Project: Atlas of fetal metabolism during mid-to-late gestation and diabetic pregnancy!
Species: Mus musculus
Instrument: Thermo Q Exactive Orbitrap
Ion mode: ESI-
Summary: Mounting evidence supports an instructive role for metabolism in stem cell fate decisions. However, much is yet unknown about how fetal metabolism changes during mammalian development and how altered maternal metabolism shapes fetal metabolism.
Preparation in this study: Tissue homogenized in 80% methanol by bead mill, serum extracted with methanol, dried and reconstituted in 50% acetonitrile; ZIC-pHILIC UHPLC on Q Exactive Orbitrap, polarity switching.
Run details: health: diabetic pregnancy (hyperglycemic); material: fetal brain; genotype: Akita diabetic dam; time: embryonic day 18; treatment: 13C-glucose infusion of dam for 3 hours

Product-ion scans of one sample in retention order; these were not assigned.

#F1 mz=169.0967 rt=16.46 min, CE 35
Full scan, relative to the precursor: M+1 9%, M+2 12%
peak 57.0647 / 7.34
peak 103.1090 / 8.95
peak 125.0957 / 12.47
peak 169.0963 / 100.00

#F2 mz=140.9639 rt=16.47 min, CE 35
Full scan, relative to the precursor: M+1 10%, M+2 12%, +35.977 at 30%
peak 54.0228 / 1.29
peak 56.9943 / 2.95
peak 74.9922 / 100.00
peak 75.9930 / 4.84
peak 99.0284 / 1.60
peak 122.9660 / 2.71
peak 140.9641 / 2.64

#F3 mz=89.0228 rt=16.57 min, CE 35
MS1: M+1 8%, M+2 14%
peak 66.0610 / 2.32
peak 71.0123 / 3.31
peak 73.0099 / 3.42
peak 89.0228 / 100.00

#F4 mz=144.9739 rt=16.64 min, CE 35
peak 56.9943 / 100.00
peak 60.9916 / 17.37
peak 83.0485 / 10.86
peak 99.0411 / 5.62
peak 100.9840 / 17.68
peak 101.0590 / 16.16

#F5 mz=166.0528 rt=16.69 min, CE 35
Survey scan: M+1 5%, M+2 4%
peak 56.9942 / 0.73
peak 60.9916 / 1.45
peak 68.9942 / 12.07
peak 79.9557 / 34.06
peak 80.9636 / 3.02
peak 122.0311 / 0.54
peak 122.9659 / 5.58
peak 140.9764 / 3.15
peak 166.0526 / 100.00

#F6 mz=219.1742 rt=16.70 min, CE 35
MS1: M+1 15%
peak 219.0866 / 1.04
peak 219.1395 / 0.95
peak 219.1741 / 100.00
peak 219.2183 / 0.95
peak 219.2510 / 0.74

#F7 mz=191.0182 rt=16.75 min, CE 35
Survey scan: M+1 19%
peak 57.0330 / 12.35
peak 83.9121 / 9.08
peak 85.0277 / 35.35
peak 87.0072 / 100.00
peak 88.0107 / 13.12
peak 111.0073 / 80.27
peak 164.9378 / 15.00

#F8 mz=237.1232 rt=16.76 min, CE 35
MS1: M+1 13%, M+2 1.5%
peak 50.0077 / 1.36
peak 59.0118 / 1.71
peak 61.9868 / 3.27
peak 62.0013 / 1.50
peak 78.9573 / 2.24
peak 166.0529 / 13.81
peak 193.1330 / 12.62
peak 237.1232 / 100.00

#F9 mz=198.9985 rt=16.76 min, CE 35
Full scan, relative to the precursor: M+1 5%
peak 58.9923 / 19.20
peak 68.9942 / 26.15
peak 74.9922 / 1.08
peak 75.9847 / 1.15
peak 90.9698 / 1.30
peak 128.9570 / 1.81
peak 128.9952 / 100.00
peak 129.0154 / 1.46
peak 129.0376 / 1.25
peak 130.9906 / 2.02
peak 146.9858 / 14.33
peak 154.9580 / 12.74
peak 172.9763 / 1.75
peak 176.9407 / 1.70
peak 180.9392 / 1.48
peak 180.9548 / 2.33

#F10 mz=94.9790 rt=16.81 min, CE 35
peak 58.9704 / 1.26
peak 76.9479 / 1.00
peak 76.9684 / 100.00
peak 94.9790 / 71.92

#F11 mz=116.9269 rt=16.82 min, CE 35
peak 59.0123 / 1.57
peak 60.9916 / 26.73
peak 67.0123 / 1.19
peak 71.0488 / 1.41
peak 72.9682 / 11.96
peak 73.0279 / 15.75
peak 74.9921 / 3.86
peak 99.0074 / 1.66
peak 99.9241 / 18.47
peak 116.9269 / 100.00

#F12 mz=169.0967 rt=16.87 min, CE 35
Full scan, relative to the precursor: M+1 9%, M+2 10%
peak 71.0124 / 6.09
peak 125.0956 / 9.35
peak 127.1393 / 6.06
peak 169.0965 / 100.00

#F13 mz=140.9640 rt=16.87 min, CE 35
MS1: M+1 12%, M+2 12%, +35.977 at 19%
peak 56.9943 / 3.17
peak 74.9922 / 100.00
peak 75.9929 / 4.05
peak 81.9402 / 1.42
peak 101.1202 / 1.41
peak 117.0395 / 2.18
peak 122.9660 / 1.86
peak 130.0179 / 1.57
peak 140.9639 / 2.96

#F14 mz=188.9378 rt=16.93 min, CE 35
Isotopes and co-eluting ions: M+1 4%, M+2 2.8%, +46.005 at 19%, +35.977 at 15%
peak 56.9943 / 68.36
peak 57.0335 / 2.96
peak 59.9838 / 10.09
peak 114.9634 / 11.20
peak 148.9599 / 15.11
peak 162.9587 / 4.17
peak 188.9378 / 100.00

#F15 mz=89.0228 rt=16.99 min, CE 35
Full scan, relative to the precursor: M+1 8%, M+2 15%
peak 58.8902 / 2.69
peak 59.0123 / 3.77
peak 73.0100 / 6.13
peak 82.0893 / 3.17
peak 85.0033 / 2.55
peak 87.0073 / 3.22
peak 89.0228 / 100.00

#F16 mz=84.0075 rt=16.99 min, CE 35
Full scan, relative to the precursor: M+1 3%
peak 54.7786 / 100.00
peak 54.8324 / 87.55

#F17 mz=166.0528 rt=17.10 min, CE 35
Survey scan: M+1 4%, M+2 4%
peak 60.9916 / 2.40
peak 68.9942 / 15.97
peak 79.9557 / 36.16
peak 80.9636 / 3.62
peak 122.0309 / 0.98
peak 122.9659 / 6.89
peak 140.9765 / 3.83
peak 166.0527 / 100.00

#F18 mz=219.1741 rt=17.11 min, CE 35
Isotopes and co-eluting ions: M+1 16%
peak 219.0946 / 0.98
peak 219.1389 / 1.26
peak 219.1742 / 100.00
peak 219.2197 / 0.79
peak 219.2650 / 1.03

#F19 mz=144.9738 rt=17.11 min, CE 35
peak 56.9943 / 100.00
peak 60.9916 / 14.59
peak 83.0485 / 12.74
peak 84.0368 / 3.34
peak 89.9012 / 3.06
peak 100.9838 / 20.04
peak 101.0591 / 17.42
peak 119.0473 / 3.53

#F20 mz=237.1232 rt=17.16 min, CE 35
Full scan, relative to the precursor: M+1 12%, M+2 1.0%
peak 54.0328 / 1.66
peak 61.9867 / 3.48
peak 62.0050 / 1.90
peak 64.9835 / 1.80
peak 166.0526 / 15.53
peak 193.1331 / 14.43
peak 201.1352 / 2.07
peak 216.7643 / 2.18
peak 237.1233 / 100.00

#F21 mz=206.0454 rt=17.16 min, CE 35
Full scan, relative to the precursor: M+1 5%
peak 56.9942 / 8.72
peak 74.9922 / 16.86
peak 79.9556 / 5.77
peak 89.1080 / 2.37
peak 140.9640 / 8.94
peak 158.9743 / 3.19
peak 162.9587 / 3.31
peak 166.0526 / 100.00
peak 186.7826 / 2.63
peak 188.9370 / 14.27

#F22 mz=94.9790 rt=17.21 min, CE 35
peak 58.9704 / 1.36
peak 76.9684 / 100.00
peak 77.9680 / 1.01
peak 94.9790 / 77.49

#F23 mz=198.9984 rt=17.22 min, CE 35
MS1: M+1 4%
peak 58.9923 / 22.05
peak 68.9941 / 25.78
peak 78.9574 / 1.63
peak 90.9698 / 1.38
peak 111.0789 / 1.61
peak 128.9542 / 2.11
peak 128.9952 / 100.00
peak 130.9907 / 1.39
peak 133.1078 / 1.26
peak 146.9858 / 13.35
peak 154.9578 / 11.38
peak 158.9864 / 1.86
peak 176.9403 / 2.99

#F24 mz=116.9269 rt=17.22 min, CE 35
peak 59.0125 / 1.51
peak 59.9292 / 0.94
peak 60.9916 / 22.99
peak 72.9682 / 6.58
peak 73.0279 / 11.79
peak 74.9922 / 3.17
peak 99.9241 / 15.82
peak 116.9269 / 100.00

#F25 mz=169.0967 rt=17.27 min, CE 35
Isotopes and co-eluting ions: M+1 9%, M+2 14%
peak 89.9879 / 5.74
peak 125.0961 / 14.92
peak 142.1219 / 6.87
peak 169.0965 / 100.00

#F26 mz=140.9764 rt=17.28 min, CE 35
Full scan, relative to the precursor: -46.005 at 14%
peak 56.9943 / 4.28
peak 60.9915 / 1.84
peak 74.9922 / 100.00
peak 75.9929 / 5.61
peak 117.0390 / 1.83
peak 122.9661 / 2.13

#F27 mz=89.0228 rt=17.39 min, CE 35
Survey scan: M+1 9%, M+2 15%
peak 54.0478 / 2.16
peak 59.0123 / 3.34
peak 71.0121 / 3.04
peak 73.0099 / 3.21
peak 74.0526 / 2.11
peak 89.0228 / 100.00

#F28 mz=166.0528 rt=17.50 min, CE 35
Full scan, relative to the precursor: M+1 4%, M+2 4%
peak 56.9941 / 0.89
peak 60.9916 / 3.41
peak 68.9942 / 13.22
peak 79.9557 / 34.89
peak 80.9636 / 2.42
peak 122.0313 / 0.57
peak 122.9658 / 11.03
peak 140.9763 / 6.52
peak 166.0527 / 100.00

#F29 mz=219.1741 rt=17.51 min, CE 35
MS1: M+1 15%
peak 219.0802 / 1.01
peak 219.1741 / 100.00
peak 219.2561 / 1.12

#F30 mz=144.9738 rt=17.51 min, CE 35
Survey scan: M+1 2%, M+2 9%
peak 56.9943 / 100.00
peak 60.9916 / 16.83
peak 62.0587 / 2.25
peak 69.9441 / 2.27
peak 83.0486 / 6.65
peak 99.0410 / 4.64
peak 100.9841 / 12.35
peak 101.0590 / 9.12
peak 126.0104 / 2.05
peak 137.9747 / 2.31
